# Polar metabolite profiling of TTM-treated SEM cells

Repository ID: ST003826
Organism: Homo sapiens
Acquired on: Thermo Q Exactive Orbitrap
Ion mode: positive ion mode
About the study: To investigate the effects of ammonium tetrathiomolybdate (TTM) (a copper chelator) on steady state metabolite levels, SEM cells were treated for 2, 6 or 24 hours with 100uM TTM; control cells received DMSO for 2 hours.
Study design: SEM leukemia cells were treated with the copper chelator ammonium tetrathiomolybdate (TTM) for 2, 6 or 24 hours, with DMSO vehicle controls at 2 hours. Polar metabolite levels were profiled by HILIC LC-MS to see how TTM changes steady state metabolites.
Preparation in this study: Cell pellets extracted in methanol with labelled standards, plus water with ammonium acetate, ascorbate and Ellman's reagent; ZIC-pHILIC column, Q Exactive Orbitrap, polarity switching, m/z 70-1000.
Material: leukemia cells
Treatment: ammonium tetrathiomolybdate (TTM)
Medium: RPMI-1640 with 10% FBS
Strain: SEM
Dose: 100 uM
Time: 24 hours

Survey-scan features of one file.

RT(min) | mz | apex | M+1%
0.84 | 237.197 | 3.2e6 | 15
1.04 | 74.097 | 2.7e6 | -
1.34 | 596.574 | 1.2e6 | 42
1.36 | 904.593 | 3.8e6 | 53
1.36 | 627.536 | 2.1e6 | 41
1.36 | 906.607 | 2.0e6 | 43
1.36 | 812.547 | 9.4e5 | 47
1.38 | 538.521 | 5.9e6 | 43
1.38 | 790.562 | 3.9e6 | 47
1.38 | 87.399 | 1.9e6 | -
1.38 | 838.561 | 1.8e6 | 45
1.38 | 836.547 | 1.5e6 | 59
1.38 | 902.578 | 1.0e6 | 47
1.38 | 702.215 | 9.6e5 | 71
1.40 | 768.554 | 4.1e6 | 46
1.40 | 724.529 | 2.9e6 | 49
1.40 | 750.543 | 2.9e6 | -
1.40 | 795.610 | 2.5e6 | -
1.40 | 520.510 | 2.2e6 | 44
1.40 | 770.569 | 1.9e6 | 43
1.40 | 776.556 | 1.3e6 | -
1.40 | 748.527 | 1.2e6 | 51
1.40 | 798.601 | 1.2e6 | 47
1.40 | 788.545 | 1.1e6 | 50
1.40 | 839.636 | 1.0e6 | -
1.40 | 856.586 | 9.9e5 | 49
1.40 | 880.592 | 9.9e5 | 49
1.40 | 700.573 | 9.7e5 | -
1.40 | 629.552 | 9.5e5 | -
1.42 | 760.586 | 8.4e7 | -
1.42 | 786.602 | 7.2e7 | 47
1.42 | 732.555 | 3.3e7 | -
1.42 | 758.571 | 3.1e7 | 48
1.42 | 808.587 | 1.8e7 | 49
1.42 | 810.602 | 1.8e7 | 49
1.42 | 784.586 | 1.4e7 | 48
1.42 | 782.571 | 1.1e7 | 48
1.42 | 762.593 | 1.1e7 | 20
1.42 | 812.617 | 8.7e6 | 49
1.42 | 806.571 | 8.1e6 | 49
1.42 | 834.602 | 7.9e6 | 49
1.42 | 832.587 | 7.2e6 | 55
1.42 | 752.560 | 4.8e6 | 52
1.42 | 744.556 | 4.6e6 | -
1.42 | 790.624 | 4.4e6 | 20
1.42 | 730.540 | 4.4e6 | 46
1.42 | 768.591 | 4.4e6 | 48
1.42 | 774.601 | 3.9e6 | -
1.42 | 836.616 | 3.8e6 | 48
1.42 | 780.555 | 3.4e6 | 55
1.42 | 84.509 | 3.3e6 | -
1.42 | 766.575 | 3.0e6 | 47
1.42 | 766.539 | 2.8e6 | 40
1.42 | 87.400 | 2.8e6 | -
1.42 | 792.591 | 2.7e6 | 56
1.42 | 756.555 | 2.5e6 | 48
1.42 | 716.560 | 2.3e6 | 44
1.42 | 797.626 | 2.2e6 | 70
1.42 | 745.595 | 2.2e6 | -
1.42 | 84.508 | 1.6e6 | -
1.42 | 820.621 | 1.6e6 | 52
1.42 | 704.525 | 1.5e6 | 48
1.42 | 794.569 | 1.4e6 | 39
1.42 | 84.621 | 1.4e6 | -
1.42 | 778.575 | 1.4e6 | -
1.42 | 722.513 | 1.3e6 | -
1.42 | 81.394 | 1.3e6 | -
1.42 | 87.511 | 1.2e6 | -
1.42 | 87.624 | 1.2e6 | -
1.42 | 84.285 | 1.2e6 | -
1.42 | 796.585 | 1.1e6 | 44
1.42 | 818.606 | 1.1e6 | 57
1.42 | 816.647 | 9.5e5 | -
1.44 | 770.606 | 2.6e6 | -
1.44 | 184.074 | 1.4e6 | -
1.48 | 751.547 | 1.3e6 | -
1.50 | 733.559 | 1.5e7 | 37
1.50 | 838.632 | 2.0e6 | -
1.50 | 775.605 | 2.0e6 | -
1.50 | 730.576 | 1.1e6 | -
1.52 | 788.617 | 4.0e7 | 49
1.52 | 761.589 | 4.0e7 | -
1.52 | 703.576 | 2.1e7 | 46
1.52 | 746.607 | 9.3e6 | 48
1.52 | 376.260 | 8.5e6 | 24
1.52 | 718.576 | 8.1e6 | 43
1.52 | 746.571 | 6.8e6 | 41
1.52 | 814.633 | 5.5e6 | 46
1.52 | 794.606 | 5.0e6 | -
1.52 | 744.592 | 4.8e6 | -
1.52 | 796.622 | 4.4e6 | -
1.52 | 772.586 | 4.3e6 | 46
1.52 | 774.638 | 3.7e6 | 53
1.52 | 772.622 | 3.6e6 | 55
1.52 | 84.509 | 3.2e6 | -
1.52 | 706.540 | 2.9e6 | 50
1.52 | 701.559 | 2.2e6 | 29
1.52 | 745.559 | 2.1e6 | -
1.52 | 718.540 | 1.7e6 | -
1.52 | 87.398 | 1.7e6 | -
1.52 | 862.628 | 1.5e6 | 60
1.52 | 800.617 | 1.3e6 | -
1.52 | 444.381 | 1.1e6 | -
1.52 | 410.375 | 9.5e5 | 35
1.54 | 393.287 | 1.8e7 | 23
1.54 | 434.313 | 1.1e7 | 27
1.54 | 338.342 | 8.7e6 | 22
1.54 | 421.318 | 5.0e6 | 28
1.54 | 818.640 | 1.4e6 | 45
1.54 | 412.391 | 1.4e6 | 30
1.54 | 771.610 | 1.3e6 | -
1.54 | 675.544 | 1.3e6 | 44
1.54 | 844.653 | 1.2e6 | 51
1.54 | 726.544 | 1.2e6 | -
1.54 | 336.327 | 1.1e6 | 23
1.54 | 399.251 | 1.1e6 | 27
1.54 | 352.322 | 1.1e6 | -
1.55 | 442.038 | 3.1e6 | 18
1.59 | 149.060 | 1.2e7 | 10
1.59 | 474.011 | 2.7e6 | 24
1.59 | 332.150 | 2.3e6 | 24
1.61 | 315.123 | 3.4e6 | -
1.61 | 163.076 | 1.8e6 | 11
1.61 | 311.186 | 1.4e6 | 24
1.61 | 522.357 | 1.3e6 | 31
1.63 | 251.165 | 3.0e6 | 19
1.63 | 269.175 | 2.1e6 | 18
1.67 | 360.181 | 3.3e6 | 25
1.69 | 74.097 | 2.8e6 | -
1.69 | 524.373 | 1.6e6 | -
1.69 | 449.350 | 1.6e6 | 23
1.69 | 87.400 | 1.6e6 | -
1.69 | 483.065 | 1.2e6 | -
1.69 | 731.607 | 1.0e6 | -
1.71 | 496.341 | 1.2e6 | -
1.75 | 251.186 | 1.5e6 | -
1.77 | 380.165 | 2.6e6 | 21
1.78 | 393.160 | 1.6e6 | 22
1.80 | 335.107 | 2.5e6 | 20
1.80 | 160.043 | 2.1e6 | -
1.80 | 176.071 | 1.1e6 | -
1.82 | 228.196 | 2.4e6 | 17
1.82 | 813.685 | 1.4e6 | 51
1.82 | 648.630 | 1.2e6 | -
1.96 | 264.079 | 1.2e6 | 17
2.03 | 226.181 | 1.3e6 | 16
2.09 | 122.097 | 2.9e6 | -
2.09 | 459.069 | 2.0e6 | 23
2.09 | 517.123 | 1.2e6 | 30
2.25 | 239.149 | 3.5e6 | 10
2.27 | 192.160 | 4.8e6 | 9
2.32 | 153.103 | 1.3e6 | 11
2.34 | 360.363 | 8.0e6 | 27
2.36 | 195.123 | 8.7e6 | 9
2.46 | 168.085 | 9.5e5 | -
2.52 | 333.335 | 7.7e6 | -
2.52 | 198.077 | 1.5e6 | 14
2.57 | 125.071 | 4.6e6 | 7
2.59 | 151.097 | 2.1e6 | 8
2.59 | 95.061 | 1.2e6 | -
2.67 | 138.055 | 1.2e6 | -
2.69 | 221.056 | 3.3e6 | 11
2.69 | 187.061 | 2.4e6 | -
2.69 | 212.056 | 1.7e6 | 11
2.71 | 169.098 | 6.9e6 | 8
2.81 | 332.332 | 3.1e7 | -
2.81 | 304.300 | 1.8e7 | 23
2.81 | 137.071 | 9.7e6 | 8
2.81 | 184.061 | 1.8e6 | 11
2.81 | 109.076 | 1.4e6 | -
2.81 | 417.022 | 1.4e6 | 19
2.81 | 140.071 | 1.2e6 | -
2.83 | 155.082 | 9.7e7 | 8
2.83 | 79.021 | 7.7e6 | 2
2.83 | 475.076 | 1.2e6 | 26
2.84 | 83.061 | 8.1e6 | 4
2.84 | 179.082 | 1.0e6 | -
2.88 | 324.066 | 1.2e6 | 17
2.90 | 199.108 | 1.5e6 | 9
2.92 | 139.123 | 2.5e6 | -
2.92 | 187.108 | 1.0e6 | -
2.98 | 141.066 | 6.8e6 | 7
3.02 | 123.056 | 1.9e6 | -
3.08 | 126.055 | 6.2e6 | 7
3.08 | 74.097 | 2.6e6 | -
3.10 | 95.061 | 2.1e6 | -
3.13 | 477.952 | 3.8e6 | 18
3.15 | 243.113 | 2.7e6 | -
3.23 | 139.087 | 5.5e6 | 7
3.23 | 121.076 | 5.2e6 | 7
3.23 | 207.074 | 1.6e6 | -
3.23 | 193.078 | 1.4e6 | 19
3.23 | 343.131 | 1.3e6 | 15
3.23 | 289.092 | 1.0e6 | -
3.25 | 185.093 | 2.9e8 | 9
3.25 | 149.071 | 7.5e6 | -
3.27 | 167.082 | 2.0e7 | 9
3.27 | 186.090 | 1.8e6 | -
3.27 | 120.069 | 1.3e6 | -
3.27 | 289.066 | 9.9e5 | -
